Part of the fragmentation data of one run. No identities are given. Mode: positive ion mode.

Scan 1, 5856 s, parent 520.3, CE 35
> 294.2 | 2
> 333.7 | 2
> 369.3 | 5
> 370.4 | 8
> 383.9 | 3
> 472.2 | 4
> 489.4 | 17
> 490.2 | 100
> 503.6 | 4

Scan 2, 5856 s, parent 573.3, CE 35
> 183.2 | 25
> 197.4 | 11
> 224.8 | 25
> 334.4 | 21
> 367.3 | 20
> 371.9 | 23
> 488.2 | 44
> 489.1 | 82
> 555.3 | 100

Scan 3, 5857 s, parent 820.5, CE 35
> 329.2 | 7
> 353.3 | 5
> 373.6 | 3
> 375.1 | 3
> 397.2 | 2
> 398.4 | 3
> 477.7 | 8
> 490.3 | 4
> 567.5 | 4
> 595.5 | 3
> 611.3 | 4
> 699.3 | 52
> 700.3 | 33
> 715.5 | 3
> 786.5 | 2
> 803.3 | 100
> 804.5 | 56

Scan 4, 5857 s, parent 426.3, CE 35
> 173.3 | 9
> 191.1 | 6
> 215.4 | 8
> 228.1 | 7
> 235.0 | 13
> 271.1 | 21
> 278.2 | 44
> 333.2 | 6
> 337.5 | 26
> 338.2 | 13
> 339.5 | 38
> 357.2 | 6
> 365.4 | 18
> 366.4 | 13
> 391.3 | 5
> 407.0 | 23
> 408.3 | 100
> 409.3 | 7

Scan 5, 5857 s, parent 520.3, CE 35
> 263.0 | 4
> 294.3 | 3
> 369.1 | 8
> 370.3 | 9
> 382.9 | 5
> 489.2 | 10
> 490.2 | 100

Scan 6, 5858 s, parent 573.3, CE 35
> 293.2 | 5
> 369.2 | 3
> 447.1 | 11
> 470.6 | 3
> 489.2 | 100
> 555.5 | 7

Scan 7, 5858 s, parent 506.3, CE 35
> 151.0 | 3
> 321.5 | 6
> 339.4 | 3
> 375.4 | 4
> 422.6 | 3
> 458.4 | 5
> 464.3 | 4
> 465.2 | 5
> 475.4 | 2
> 479.5 | 3
> 488.8 | 12
> 489.7 | 35
> 490.3 | 100

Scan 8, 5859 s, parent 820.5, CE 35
> 252.2 | 5
> 264.9 | 4
> 295.0 | 2
> 309.0 | 11
> 315.3 | 5
> 329.5 | 4
> 330.5 | 4
> 373.9 | 4
> 415.3 | 4
> 419.4 | 3
> 433.4 | 2
> 477.5 | 2
> 478.9 | 2
> 490.9 | 3
> 504.9 | 5
> 507.2 | 4
> 508.7 | 2
> 521.1 | 11
> 549.0 | 4
> 565.9 | 2
> 568.0 | 2
> 593.2 | 4
> 595.3 | 5
> 596.4 | 6
> 611.3 | 11
> 653.0 | 5
> 697.6 | 5
> 699.4 | 100
> 700.4 | 40
> 759.4 | 4
> 785.0 | 7
> 786.3 | 3
> 803.4 | 83
> 804.3 | 82

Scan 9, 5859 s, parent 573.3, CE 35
> 267.2 | 2
> 368.9 | 6
> 373.4 | 3
> 383.2 | 11
> 489.1 | 100
> 531.5 | 3
> 555.1 | 8
> 556.4 | 3
> 557.7 | 3

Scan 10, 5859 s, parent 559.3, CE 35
> 256.9 | 16
> 301.0 | 14
> 369.1 | 5
> 372.5 | 40
> 489.1 | 100
> 508.6 | 15
> 510.2 | 5
> 515.4 | 30
> 541.0 | 12

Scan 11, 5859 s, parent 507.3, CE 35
> 270.9 | 3
> 294.1 | 4
> 490.0 | 100
> 490.7 | 9

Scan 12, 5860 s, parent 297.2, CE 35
> 138.9 | 18
> 173.3 | 3
> 182.7 | 3
> 196.9 | 10
> 203.4 | 4
> 221.2 | 3
> 235.2 | 3
> 237.3 | 3
> 239.1 | 24
> 254.8 | 3
> 279.3 | 100

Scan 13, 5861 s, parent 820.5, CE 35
> 309.2 | 5
> 311.4 | 2
> 327.6 | 3
> 329.4 | 9
> 415.4 | 3
> 477.6 | 9
> 478.4 | 6
> 507.0 | 2
> 508.3 | 2
> 520.9 | 3
> 595.4 | 10
> 596.3 | 3
> 611.2 | 2
> 653.4 | 2
> 655.3 | 2
> 656.1 | 2
> 697.9 | 4
> 699.3 | 82
> 700.4 | 61
> 715.4 | 2
> 759.1 | 7
> 785.2 | 3
> 802.7 | 14
> 803.3 | 100
> 804.4 | 67

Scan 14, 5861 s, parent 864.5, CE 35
> 251.2 | 5
> 267.3 | 4
> 357.1 | 6
> 373.4 | 4
> 401.2 | 2
> 443.6 | 4
> 477.7 | 2
> 521.2 | 5
> 523.2 | 6
> 611.4 | 3
> 639.3 | 25
> 655.7 | 9
> 698.9 | 9
> 743.4 | 87
> 847.3 | 100

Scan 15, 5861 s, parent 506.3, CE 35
> 182.3 | 5
> 196.3 | 4
> 197.2 | 8
> 461.0 | 18
> 462.4 | 7
> 463.4 | 3
> 489.4 | 37
> 490.3 | 100

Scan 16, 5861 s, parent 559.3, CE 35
> 223.2 | 3
> 286.0 | 8
> 293.2 | 2
> 348.3 | 2
> 382.6 | 4
> 414.4 | 6
> 446.5 | 4
> 461.1 | 2
> 474.4 | 8
> 479.4 | 2
> 489.2 | 100
> 492.4 | 16
> 504.4 | 4
> 517.5 | 8
> 522.4 | 3
> 541.1 | 19
> 542.4 | 7

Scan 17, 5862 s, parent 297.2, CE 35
> 137.1 | 2
> 139.0 | 11
> 192.9 | 2
> 197.1 | 10
> 213.1 | 3
> 219.3 | 7
> 221.4 | 5
> 239.2 | 19
> 251.2 | 8
> 253.5 | 2
> 255.2 | 5
> 261.7 | 3
> 279.2 | 100

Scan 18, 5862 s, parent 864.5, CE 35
> 262.2 | 5
> 263.0 | 6
> 286.4 | 9
> 309.4 | 4
> 329.1 | 3
> 401.2 | 2
> 445.1 | 3
> 479.4 | 6
> 520.6 | 9
> 567.1 | 5
> 592.1 | 3
> 611.6 | 5
> 743.4 | 61
> 750.6 | 5
> 847.4 | 100

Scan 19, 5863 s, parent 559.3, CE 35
> 365.2 | 6
> 489.2 | 100
> 491.6 | 6

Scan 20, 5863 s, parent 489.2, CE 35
> 185.2 | 28
> 191.1 | 28
> 201.1 | 6
> 210.6 | 23
> 229.3 | 33
> 230.1 | 23
> 231.0 | 34
> 244.5 | 11
> 247.9 | 5
> 253.5 | 10
> 265.4 | 11
> 274.9 | 16
> 293.1 | 26
> 294.3 | 12
> 301.0 | 7
> 327.3 | 11
> 353.4 | 45
> 368.3 | 5
> 369.1 | 10
> 369.9 | 10
> 382.9 | 19
> 384.2 | 100
> 401.1 | 11
> 402.4 | 11
> 413.1 | 33
> 448.9 | 6
> 459.4 | 9
> 472.3 | 35
> 473.1 | 5

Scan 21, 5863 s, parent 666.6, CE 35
> 216.2 | 28
> 308.9 | 13
> 313.0 | 37
> 438.3 | 52
> 508.9 | 32
> 552.5 | 28
> 581.3 | 24
> 620.6 | 11
> 622.5 | 47
> 630.1 | 100
> 646.7 | 30

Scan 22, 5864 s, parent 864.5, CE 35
> 253.3 | 2
> 271.3 | 2
> 309.5 | 4
> 312.8 | 4
> 329.2 | 6
> 339.3 | 2
> 357.4 | 3
> 363.2 | 3
> 445.2 | 2
> 477.3 | 5
> 523.2 | 3
> 567.3 | 6
> 639.6 | 10
> 653.0 | 4
> 681.3 | 4
> 697.0 | 2
> 741.2 | 3
> 743.4 | 35
> 847.3 | 100

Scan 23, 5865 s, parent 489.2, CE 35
> 144.4 | 10
> 203.2 | 14
> 209.1 | 9
> 223.0 | 5
> 226.9 | 12
> 228.9 | 37
> 230.0 | 6
> 231.0 | 5
> 233.4 | 17
> 247.3 | 18
> 259.9 | 21
> 263.0 | 6
> 275.3 | 13
> 276.0 | 10
> 293.3 | 19
> 294.0 | 30
> 331.4 | 16
> 368.9 | 18
> 370.1 | 100
> 380.4 | 6
> 383.4 | 20
> 384.2 | 66
> 389.2 | 8
> 391.2 | 4
> 402.6 | 33
> 420.6 | 6
> 431.5 | 7
> 441.2 | 30
> 455.0 | 8
> 471.6 | 49
> 472.2 | 15
> 473.3 | 15

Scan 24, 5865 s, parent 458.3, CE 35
> 127.5 | 16
> 205.9 | 20
> 207.0 | 49
> 209.1 | 12
> 260.9 | 15
> 264.9 | 11
> 298.4 | 7
> 315.3 | 27
> 325.3 | 6
> 409.1 | 27
> 422.1 | 55
> 427.1 | 18
> 440.3 | 100
> 441.4 | 69

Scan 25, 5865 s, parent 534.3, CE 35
> 337.6 | 3
> 369.4 | 5
> 383.2 | 8
> 446.6 | 4
> 489.2 | 100
> 499.6 | 5
> 516.5 | 3

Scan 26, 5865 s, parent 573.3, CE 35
> 268.3 | 4
> 309.2 | 4
> 313.5 | 10
> 318.3 | 3
> 321.4 | 3
> 343.5 | 4
> 379.2 | 5
> 384.3 | 9
> 430.9 | 8
> 489.1 | 24
> 490.0 | 100
> 509.9 | 6
> 537.9 | 22
> 554.3 | 9
> 557.0 | 7

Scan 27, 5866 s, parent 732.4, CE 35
> 219.4 | 3
> 220.8 | 4
> 311.0 | 2
> 370.9 | 2
> 378.5 | 3
> 403.4 | 3
> 489.0 | 2
> 495.1 | 4
> 507.3 | 8
> 520.7 | 7
> 567.3 | 4
> 576.4 | 5
> 593.7 | 6
> 596.4 | 3
> 611.3 | 75
> 627.3 | 2
> 633.2 | 6
> 671.3 | 5
> 695.8 | 2
> 700.3 | 4
> 715.4 | 100

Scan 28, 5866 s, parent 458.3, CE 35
> 147.1 | 10
> 165.0 | 44
> 183.8 | 32
> 207.3 | 24
> 244.1 | 7
> 264.6 | 24
> 295.3 | 6
> 297.2 | 28
> 309.4 | 27
> 317.0 | 8
> 356.7 | 7
> 365.0 | 22
> 367.4 | 17
> 388.4 | 6
> 409.1 | 11
> 417.1 | 22
> 423.5 | 44
> 427.5 | 15
> 439.7 | 35
> 440.5 | 100
> 441.5 | 76

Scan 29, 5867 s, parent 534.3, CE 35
> 222.2 | 4
> 249.0 | 13
> 293.3 | 2
> 325.4 | 5
> 383.6 | 6
> 414.9 | 19
> 489.2 | 100
> 498.0 | 9

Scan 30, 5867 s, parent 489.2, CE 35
> 178.4 | 29
> 203.0 | 12
> 209.4 | 14
> 229.1 | 53
> 249.4 | 30
> 265.1 | 50
> 294.2 | 63
> 314.0 | 42
> 336.2 | 21
> 357.1 | 21
> 368.4 | 39
> 370.1 | 29
> 383.3 | 51
> 384.1 | 13
> 385.7 | 33
> 425.1 | 13
> 443.2 | 25
> 455.3 | 36
> 459.2 | 100
> 472.4 | 15
> 473.1 | 53

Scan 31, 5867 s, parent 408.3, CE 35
> 265.4 | 33
> 267.2 | 50
> 315.3 | 29
> 317.6 | 22
> 357.1 | 43
> 390.2 | 100

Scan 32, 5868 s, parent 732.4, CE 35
> 339.2 | 3
> 375.2 | 3
> 467.4 | 2
> 507.4 | 3
> 523.3 | 3
> 611.3 | 59
> 640.7 | 6
> 712.7 | 4
> 715.3 | 100

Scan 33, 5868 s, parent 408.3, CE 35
> 141.1 | 10
> 155.1 | 45
> 174.8 | 71
> 179.0 | 27
> 183.1 | 15
> 217.2 | 13
> 246.2 | 8
> 259.3 | 31
> 283.2 | 20
> 325.9 | 10
> 340.8 | 47
> 347.2 | 34
> 350.1 | 18
> 355.2 | 10
> 359.1 | 23
> 362.6 | 100
> 367.2 | 43
> 371.3 | 13
> 377.3 | 29
> 387.0 | 65
> 389.8 | 21
> 390.7 | 79

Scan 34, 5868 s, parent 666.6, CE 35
> 242.2 | 39
> 365.1 | 24
> 386.5 | 39
> 419.5 | 22
> 430.4 | 56
> 456.5 | 29
> 527.3 | 68
> 635.3 | 27
> 639.7 | 60
> 648.9 | 100

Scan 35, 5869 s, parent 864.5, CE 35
> 253.3 | 5
> 366.8 | 6
> 374.4 | 7
> 433.3 | 3
> 478.4 | 11
> 611.5 | 13
> 656.4 | 18
> 697.4 | 17
> 726.2 | 9
> 743.4 | 52
> 831.4 | 19
> 847.5 | 41
> 848.4 | 100

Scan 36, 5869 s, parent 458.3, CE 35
> 187.3 | 7
> 214.4 | 51
> 265.4 | 8
> 305.3 | 5
> 347.5 | 22
> 354.1 | 35
> 365.5 | 8
> 377.5 | 17
> 381.2 | 31
> 407.0 | 15
> 420.0 | 12
> 426.2 | 19
> 427.0 | 26
> 439.0 | 32
> 440.2 | 32
> 441.2 | 100

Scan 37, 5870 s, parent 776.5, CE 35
> 311.2 | 2
> 329.4 | 3
> 342.5 | 2
> 353.3 | 4
> 401.1 | 2
> 461.1 | 6
> 463.5 | 3
> 477.2 | 3
> 551.2 | 19
> 611.1 | 5
> 637.3 | 7
> 655.2 | 89
> 655.8 | 2
> 758.6 | 9
> 759.2 | 100

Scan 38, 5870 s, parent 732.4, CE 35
> 477.2 | 5
> 478.9 | 6
> 507.0 | 2
> 523.3 | 3
> 567.0 | 4
> 593.1 | 5
> 611.2 | 61
> 715.3 | 100

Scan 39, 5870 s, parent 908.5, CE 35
> 311.2 | 14
> 329.3 | 22
> 459.3 | 11
> 539.8 | 4
> 682.9 | 13
> 787.4 | 22
> 891.3 | 100

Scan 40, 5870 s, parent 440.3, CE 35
> 140.8 | 35
> 145.9 | 6
> 149.4 | 17
> 171.2 | 10
> 239.2 | 16
> 265.1 | 8
> 267.4 | 16
> 277.1 | 23
> 288.8 | 8
> 339.2 | 11
> 353.0 | 10
> 356.7 | 5
> 359.7 | 26
> 365.4 | 6
> 380.7 | 20
> 387.0 | 6
> 387.9 | 7
> 396.4 | 8
> 403.6 | 9
> 404.8 | 28
> 408.4 | 6
> 421.5 | 17
> 422.2 | 100
> 424.2 | 9

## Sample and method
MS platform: LTQ-FT (Thermo Fisher Scientific)
Sample: blank injection
Data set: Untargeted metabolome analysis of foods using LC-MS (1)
